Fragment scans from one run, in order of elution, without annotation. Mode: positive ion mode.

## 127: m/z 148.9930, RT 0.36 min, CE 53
++++ (above 50% of base peak): 56.4837 / 57.7074 / 88.0833

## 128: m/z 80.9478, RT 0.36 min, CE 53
++++ (above 50% of base peak): 54.0343
++ (5-20%): 53.9979

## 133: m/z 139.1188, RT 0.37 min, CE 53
++++ (above 50% of base peak): 55.3583 / 74.8305 / 80.1508 / 111.4343 / 115.8907

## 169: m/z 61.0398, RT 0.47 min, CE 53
++++ (above 50% of base peak): 61.0401
+ (below 5%): 55.8622 / 55.8653 / 59.2775

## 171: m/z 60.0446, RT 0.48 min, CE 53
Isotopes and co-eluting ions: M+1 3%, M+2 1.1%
++++ (above 50% of base peak): 60.0448
+ (below 5%): 56.1336 / 56.3899

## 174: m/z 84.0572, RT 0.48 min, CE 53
++++ (above 50% of base peak): 56.0500
+++ (20-50%): 52.9096 / 68.0946

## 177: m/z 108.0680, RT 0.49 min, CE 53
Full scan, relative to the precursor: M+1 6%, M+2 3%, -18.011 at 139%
++++ (above 50% of base peak): 50.9758 / 54.7252 / 77.8307 / 79.6919 / 82.1031 / 85.0966

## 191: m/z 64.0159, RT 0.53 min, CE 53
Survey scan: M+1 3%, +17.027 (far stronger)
++++ (above 50% of base peak): 62.1067

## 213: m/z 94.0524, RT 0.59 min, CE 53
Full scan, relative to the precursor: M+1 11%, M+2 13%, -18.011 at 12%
++++ (above 50% of base peak): 50.3764 / 50.5750 / 54.0342 / 55.1993 / 62.1484 / 65.6629 / 67.6378 / 74.6436 / 91.9519

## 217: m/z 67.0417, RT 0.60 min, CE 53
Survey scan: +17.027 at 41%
++++ (above 50% of base peak): 60.8337

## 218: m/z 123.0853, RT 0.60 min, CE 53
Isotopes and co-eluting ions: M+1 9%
++++ (above 50% of base peak): 123.0857
++ (5-20%): 55.9306 / 78.0342 / 80.0496 / 95.0612

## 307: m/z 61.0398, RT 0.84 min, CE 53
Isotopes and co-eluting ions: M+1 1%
++++ (above 50% of base peak): 61.0401

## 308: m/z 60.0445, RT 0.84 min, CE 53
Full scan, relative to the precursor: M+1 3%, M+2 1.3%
++++ (above 50% of base peak): 60.0448
+ (below 5%): 55.8356 / 56.9173

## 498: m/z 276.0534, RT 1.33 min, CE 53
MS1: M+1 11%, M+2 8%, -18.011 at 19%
++++ (above 50% of base peak): 68.0264 / 75.7648 / 102.2942 / 108.4535 / 112.8361 / 133.4804 / 162.9711 / 252.0103
+++ (20-50%): 55.3998 / 55.8482 / 58.5728 / 59.4175

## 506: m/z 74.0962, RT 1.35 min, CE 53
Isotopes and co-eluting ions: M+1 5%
++++ (above 50% of base peak): 74.0967
++ (5-20%): 66.0294

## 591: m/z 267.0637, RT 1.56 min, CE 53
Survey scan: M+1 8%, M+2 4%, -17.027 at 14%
++++ (above 50% of base peak): 95.0493 / 98.9847 / 104.0499 / 176.0173 / 249.0684
+++ (20-50%): 127.0132

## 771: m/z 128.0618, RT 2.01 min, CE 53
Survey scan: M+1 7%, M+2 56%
++++ (above 50% of base peak): 128.0623
++ (5-20%): 78.0466 / 82.0654 / 85.0765 / 90.0422 / 91.0499 / 102.0467 / 126.0464
+ (below 5%): 111.0557

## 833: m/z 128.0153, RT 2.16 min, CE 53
++++ (above 50% of base peak): 128.0158
+++ (20-50%): 78.0468 / 82.0654 / 90.0422 / 91.0499 / 102.0008 / 102.0469
++ (5-20%): 55.0548 / 111.0238

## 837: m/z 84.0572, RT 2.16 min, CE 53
++++ (above 50% of base peak): 56.0499

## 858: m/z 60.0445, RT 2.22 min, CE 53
++++ (above 50% of base peak): 60.0448
+++ (20-50%): 60.0812

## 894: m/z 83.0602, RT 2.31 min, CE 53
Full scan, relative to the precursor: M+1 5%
++++ (above 50% of base peak): 83.0605

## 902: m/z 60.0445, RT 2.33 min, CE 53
++++ (above 50% of base peak): 52.1945

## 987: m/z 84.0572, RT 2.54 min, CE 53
++++ (above 50% of base peak): 56.0499
+++ (20-50%): 52.2625 / 54.3607

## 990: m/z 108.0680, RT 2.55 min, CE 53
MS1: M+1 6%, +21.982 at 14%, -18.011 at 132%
++++ (above 50% of base peak): 52.3059 / 55.7112 / 73.4196 / 77.0809 / 91.9486

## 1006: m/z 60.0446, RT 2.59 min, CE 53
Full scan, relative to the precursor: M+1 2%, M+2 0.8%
++++ (above 50% of base peak): 60.0448
+ (below 5%): 51.5818 / 58.3969

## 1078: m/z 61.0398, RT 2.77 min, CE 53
++++ (above 50% of base peak): 61.0400
+ (below 5%): 50.9907 / 53.6176 / 57.0405

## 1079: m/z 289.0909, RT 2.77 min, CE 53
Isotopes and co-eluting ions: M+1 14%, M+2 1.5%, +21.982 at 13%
++++ (above 50% of base peak): 127.0393
+++ (20-50%): 84.0812
++ (5-20%): 91.9495 / 159.0449

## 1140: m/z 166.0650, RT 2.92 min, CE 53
++++ (above 50% of base peak): 125.0157
+++ (20-50%): 89.0388
++ (5-20%): 59.0626 / 61.0021 / 90.0467 / 98.9999
+ (below 5%): 63.0233 / 65.0390 / 66.0468 / 72.9842 / 74.9998 / 90.0003 / 101.0332 / 148.0401 / 166.0659

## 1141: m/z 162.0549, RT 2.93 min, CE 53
++++ (above 50% of base peak): 58.0656 / 58.9954
+++ (20-50%): 162.0578
++ (5-20%): 73.0108 / 86.9901 / 99.0265 / 105.0008 / 116.0535 / 145.0320
+ (below 5%): 55.0548 / 57.9876 / 65.0389 / 68.0497 / 76.0218 / 82.0653 / 83.0730 / 88.0396 / 89.0387 / 100.0217

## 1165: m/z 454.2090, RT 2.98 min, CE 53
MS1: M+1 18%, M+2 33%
++++ (above 50% of base peak): 125.0157
+++ (20-50%): 72.1745 / 85.4888 / 94.8683 / 154.4817 / 166.2962 / 173.7691 / 238.1007 / 310.6183
++ (5-20%): 51.1817 / 70.2347

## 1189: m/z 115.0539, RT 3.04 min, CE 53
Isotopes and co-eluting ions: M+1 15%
++++ (above 50% of base peak): 115.0546
++ (5-20%): 55.1855 / 70.0654 / 89.0386 / 107.5531

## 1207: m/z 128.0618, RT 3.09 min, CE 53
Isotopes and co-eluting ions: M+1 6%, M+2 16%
++++ (above 50% of base peak): 128.0625
++ (5-20%): 71.0130 / 88.0394

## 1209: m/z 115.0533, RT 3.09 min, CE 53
++++ (above 50% of base peak): 115.0546
++ (5-20%): 56.7503 / 84.1865 / 86.2791 / 101.2502

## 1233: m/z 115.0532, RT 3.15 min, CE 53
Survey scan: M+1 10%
++++ (above 50% of base peak): 115.0545
++ (5-20%): 86.6932 / 89.0388 / 108.4746
+ (below 5%): 50.7406 / 50.9290 / 51.5594

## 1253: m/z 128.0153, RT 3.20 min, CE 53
++++ (above 50% of base peak): 102.0468 / 128.0159
+++ (20-50%): 78.0466 / 90.0423
++ (5-20%): 50.0640 / 81.9581 / 91.0501 / 102.0004 / 125.9058

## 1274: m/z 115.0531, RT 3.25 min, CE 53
++++ (above 50% of base peak): 115.0546
++ (5-20%): 74.0154 / 83.0962 / 89.0388 / 91.9499

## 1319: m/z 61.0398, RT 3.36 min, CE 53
++++ (above 50% of base peak): 61.0401

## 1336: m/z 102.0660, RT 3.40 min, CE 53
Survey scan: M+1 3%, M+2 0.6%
++++ (above 50% of base peak): 61.0401

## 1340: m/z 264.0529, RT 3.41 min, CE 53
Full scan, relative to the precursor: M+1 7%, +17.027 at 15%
++++ (above 50% of base peak): 55.1296 / 66.3535 / 116.8456

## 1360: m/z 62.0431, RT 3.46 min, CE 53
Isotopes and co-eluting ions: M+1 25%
++++ (above 50% of base peak): 62.0371 / 62.0435

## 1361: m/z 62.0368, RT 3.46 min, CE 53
++++ (above 50% of base peak): 62.0371 / 62.0435

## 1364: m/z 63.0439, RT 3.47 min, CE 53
++++ (above 50% of base peak): 63.0443

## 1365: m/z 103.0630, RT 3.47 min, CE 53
++++ (above 50% of base peak): 61.0401
+++ (20-50%): 62.0371 / 62.0434

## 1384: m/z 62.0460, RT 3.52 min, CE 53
++++ (above 50% of base peak): 62.0371 / 62.0435

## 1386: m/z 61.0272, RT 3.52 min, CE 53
++++ (above 50% of base peak): 61.0401

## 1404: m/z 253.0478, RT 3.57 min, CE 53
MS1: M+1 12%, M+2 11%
++++ (above 50% of base peak): 78.0922 / 89.0270 / 142.1613 / 165.9535

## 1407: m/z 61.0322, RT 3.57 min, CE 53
++++ (above 50% of base peak): 61.0401

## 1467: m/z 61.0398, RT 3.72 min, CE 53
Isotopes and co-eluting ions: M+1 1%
++++ (above 50% of base peak): 61.0401

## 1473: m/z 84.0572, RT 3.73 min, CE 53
++++ (above 50% of base peak): 56.0500

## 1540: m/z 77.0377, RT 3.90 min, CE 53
++++ (above 50% of base peak): 56.4626 / 61.8641 / 74.2476

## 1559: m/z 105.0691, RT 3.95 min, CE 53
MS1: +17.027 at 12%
++++ (above 50% of base peak): 53.0677 / 61.0019 / 102.8755 / 105.0705

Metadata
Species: Rattus norvegicus
Mass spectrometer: Thermo Q Exactive Orbitrap
Study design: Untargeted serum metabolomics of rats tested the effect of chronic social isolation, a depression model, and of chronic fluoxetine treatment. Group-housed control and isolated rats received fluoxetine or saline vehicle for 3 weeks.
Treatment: fluoxetine
Time: 3 weeks treatment
Dose: 15 mg/kg/day
Health: control (group housed)
Material: serum
Dataset: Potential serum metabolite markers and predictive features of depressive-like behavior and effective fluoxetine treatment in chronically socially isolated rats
